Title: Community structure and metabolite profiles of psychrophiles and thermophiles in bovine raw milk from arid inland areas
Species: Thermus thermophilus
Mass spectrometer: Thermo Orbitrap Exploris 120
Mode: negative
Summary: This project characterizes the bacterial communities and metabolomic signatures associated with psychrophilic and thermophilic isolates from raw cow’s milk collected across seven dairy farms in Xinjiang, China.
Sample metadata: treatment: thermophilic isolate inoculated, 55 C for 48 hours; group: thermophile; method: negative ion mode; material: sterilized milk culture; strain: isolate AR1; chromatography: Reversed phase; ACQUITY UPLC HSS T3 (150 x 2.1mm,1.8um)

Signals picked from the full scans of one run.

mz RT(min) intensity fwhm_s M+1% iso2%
827.5659 6.72 7.4e4 2 - -
812.3417 6.72 6.7e4 6 - -
744.5550 6.72 6.7e4 2 - -
508.3506 6.73 1.2e5 27 - -
822.5805 6.73 1.4e5 13 73 -
820.5644 6.73 8.0e4 6 - -
815.5658 6.73 6.4e4 2 - -
634.4424 6.74 1.7e5 7 - -
770.5790 6.74 6.3e4 4 - -
847.6532 6.74 1.7e5 15 - -
389.2549 6.74 1.3e5 3 - -
562.4160 6.74 1.2e5 2 - -
699.5982 6.74 6.4e4 3 - -
707.1503 6.75 1.0e5 30 - -
698.4833 6.75 9.6e4 3 - -
670.4546 6.75 8.8e4 3 - -
755.4232 6.75 1.7e5 3 - -
825.4255 6.75 1.7e5 6 - -
446.2244 6.75 1.4e5 21 - -
297.0477 6.75 9.2e4 5 - -
463.0960 6.75 9.2e4 2 - -
849.5981 6.75 8.6e4 8 - -
769.1149 6.75 7.9e4 3 - -
544.2808 6.76 1.2e5 15 - -
921.6906 6.76 1.0e5 7 - -
813.3391 6.76 9.4e4 13 - -
563.2231 6.76 9.3e4 14 - -
406.3075 6.76 9.2e4 9 - -
462.3602 6.76 8.8e4 8 - -
622.1921 6.76 8.0e4 21 - -
410.2059 6.76 7.9e4 2 - -
888.6776 6.76 7.6e4 5 - -
313.2754 6.76 1.0e5 3 - -
426.2009 6.76 7.7e4 2 - -
621.2745 6.76 7.1e4 3 - -
895.1717 6.76 7.1e4 2 - -
828.5765 6.76 1.2e5 10 - -
655.3904 6.76 9.4e4 1 - -
692.5801 6.76 7.7e4 3 - -
887.5649 6.76 7.4e4 2 - -
833.6645 6.77 9.8e4 11 - -
896.6824 6.77 8.7e4 5 - -
698.5946 6.77 1.6e5 30 - -
627.5041 6.77 1.6e5 2 - -
657.1215 6.77 1.0e5 5 - -
756.5950 6.77 9.3e4 2 - -
522.4023 6.77 8.9e4 5 - -
391.2164 6.77 8.1e4 2 - -
516.2196 6.77 7.6e4 3 - -
585.3009 6.77 7.1e4 2 - -
842.5919 6.78 1.1e5 7 - -
664.3059 6.78 1.1e5 7 - -
282.2525 6.78 1.0e5 40 - -
778.5631 6.78 1.0e5 13 - -
349.2418 6.78 1.0e5 5 - -
807.5925 6.79 9.4e4 4 - -
855.6615 6.79 8.4e4 9 - -
733.3624 6.79 7.9e4 2 - -
179.0564 6.79 7.2e4 4 - -
145.0509 6.79 1.7e5 2 - -
927.6068 6.79 1.5e5 1 - -
353.3066 6.79 1.1e5 5 - -
654.6054 6.79 1.0e5 6 - -
323.1541 6.79 1.0e5 11 - -
297.1864 6.79 1.0e5 1 - -
763.1488 6.79 8.6e4 2 - -
718.6106 6.80 1.5e5 14 - -
868.6453 6.80 1.4e5 16 - -
605.2969 6.80 1.3e5 6 - -
752.5178 6.80 1.2e5 5 - -
815.5643 6.80 1.2e5 5 - -
808.4623 6.80 9.0e4 2 - -
726.5466 6.80 1.6e5 21 - -
595.3880 6.80 1.3e5 1 - -
744.5561 6.80 1.2e5 2 - -
368.9772 6.80 1.1e5 4 - -
856.6078 6.80 1.1e5 9 - -
377.3142 6.80 8.7e4 5 - -
553.3088 6.81 1.7e5 7 - -
686.4768 6.81 1.2e5 3 - -
483.3287 6.81 1.1e5 14 - -
523.3964 6.81 1.0e5 4 - -
591.4648 6.81 1.1e5 10 - -
738.5083 6.81 1.1e5 5 - -
704.5290 6.81 9.4e4 11 - -
728.5313 6.81 9.2e4 3 - -
604.4273 6.81 7.6e4 2 - -
807.5046 6.82 1.6e5 16 - -
172.9582 6.82 1.4e5 8 - -
769.5735 6.82 1.2e5 12 - -
664.3057 6.82 1.0e5 3 - -
125.9291 6.82 9.5e4 11 - -
734.5066 6.82 8.9e4 3 - -
854.5931 6.82 1.7e5 7 - -
788.5459 6.82 1.7e5 16 - -
826.5616 6.82 1.5e5 19 - -
770.5424 6.82 1.5e5 4 - -
803.5660 6.82 1.5e5 9 - -
629.5194 6.82 1.5e5 3 - -
524.3340 6.82 1.5e5 3 - -
432.1952 6.82 1.5e5 3 - -
740.5246 6.82 1.2e5 10 - -
711.4791 6.82 1.0e5 3 - -
632.4592 6.82 9.9e4 1 - -
674.3981 6.82 8.1e4 3 - -
311.1693 6.82 7.9e4 2 - -
699.9822 6.83 1.3e5 2 - -
533.1395 6.83 1.2e5 14 - -
910.7276 6.83 1.1e5 4 - -
277.1664 6.83 1.5e5 2 - -
247.0836 6.83 1.4e5 1 - -
603.3921 6.83 1.2e5 6 - -
743.6212 6.83 9.8e4 3 - -
588.3283 6.83 9.4e4 14 - -
743.5468 6.84 1.5e5 20 - -
654.6054 6.84 1.4e5 11 - -
860.6917 6.84 1.3e5 16 - -
807.4596 6.84 1.3e5 5 - -
660.4979 6.84 1.2e5 8 - -
795.5966 6.84 1.1e5 7 - -
675.3936 6.84 1.1e5 10 - -
809.1949 6.84 8.1e4 2 - -
213.0958 6.84 1.7e5 2 - -
585.3306 6.84 1.6e5 2 - -
313.2755 6.84 1.1e5 4 - -
731.9762 6.84 1.0e5 6 - -
622.1919 6.84 9.5e4 4 - -
474.3762 6.85 1.0e5 3 - -
909.7230 6.85 1.7e5 9 - -
930.7023 6.85 1.1e5 12 - -
377.2329 6.85 9.5e4 10 - -
699.6349 6.85 9.0e4 4 - -
760.5199 6.85 8.9e4 4 - -
798.5661 6.86 1.7e5 8 - -
835.6210 6.86 1.5e5 15 - -
676.4984 6.86 1.1e5 7 - -
670.4555 6.86 1.5e5 16 - -
707.4912 6.86 1.3e5 4 - -
634.4736 6.86 1.3e5 2 - -
715.6295 6.86 1.2e5 7 - -
856.6087 6.86 1.2e5 2 - -
683.5080 6.86 1.2e5 2 - -
827.1617 6.86 1.0e5 6 - -
712.9895 6.86 8.7e4 3 - -
597.1571 6.87 1.6e5 15 - -
861.6921 6.87 1.4e5 10 - -
253.2180 6.87 1.3e5 10 - -
411.3851 6.87 1.2e5 14 - -
482.3341 6.87 1.0e5 12 - -
740.4833 6.87 9.0e4 3 - -
225.0619 6.87 1.7e5 36 - -
675.5210 6.87 1.4e5 6 - -
708.6170 6.87 9.4e4 3 - -
572.4369 6.88 1.6e5 2 - -
112.9859 6.88 1.4e5 17 - -
609.4052 6.88 1.3e5 1 - -
686.4768 6.88 1.2e5 2 - -
582.3808 6.88 1.5e5 13 - -
439.1062 6.88 8.7e4 4 - -
405.0898 6.89 1.7e5 21 - -
835.5330 6.89 1.2e5 2 - -
529.2908 6.89 1.1e5 5 - -
756.3574 6.89 1.1e5 3 - -
116.9332 6.89 1.3e5 5 - -
470.2143 6.89 1.3e5 11 - -
374.2916 6.89 1.2e5 2 - -
822.3709 6.89 1.2e5 9 - -
405.1844 6.89 1.1e5 2 - -
409.3690 6.89 1.1e5 7 - -
169.0146 6.89 7.7e4 3 - -
524.3345 6.90 1.2e5 6 - -
595.3887 6.90 1.2e5 5 - -
716.1594 6.90 1.1e5 3 - -
688.5295 6.90 9.0e4 3 - -
639.1229 6.90 8.7e4 4 - -
605.2685 6.90 7.6e4 2 - -
327.1126 6.90 1.5e5 10 - -
891.1743 6.90 1.2e5 10 - -
657.1217 6.90 1.2e5 12 - -
125.9291 6.90 1.1e5 3 - -
775.5487 6.90 1.1e5 2 - -
745.3922 6.90 9.6e4 7 - -
483.2810 6.90 8.4e4 3 - -
116.0719 6.90 8.0e4 3 - -
116.9342 6.90 1.5e5 5 - -
347.0114 6.90 1.3e5 20 - -
778.5621 6.90 1.0e5 3 - -
367.1799 6.90 9.4e4 2 - -
323.1541 6.90 9.0e4 2 - -
683.5067 6.90 8.9e4 4 - -
865.5897 6.91 1.2e5 6 - -
735.9822 6.91 1.4e5 20 - -
172.9582 6.91 1.1e5 4 - -
467.4479 6.91 8.4e4 3 - -
371.2234 6.92 1.2e5 3 - -
576.4312 6.92 9.4e4 3 - -
591.4673 6.92 1.3e5 4 - -
803.5655 6.92 9.0e4 2 - -
931.6140 6.92 8.6e4 2 - -
549.3574 6.93 1.4e5 17 - -
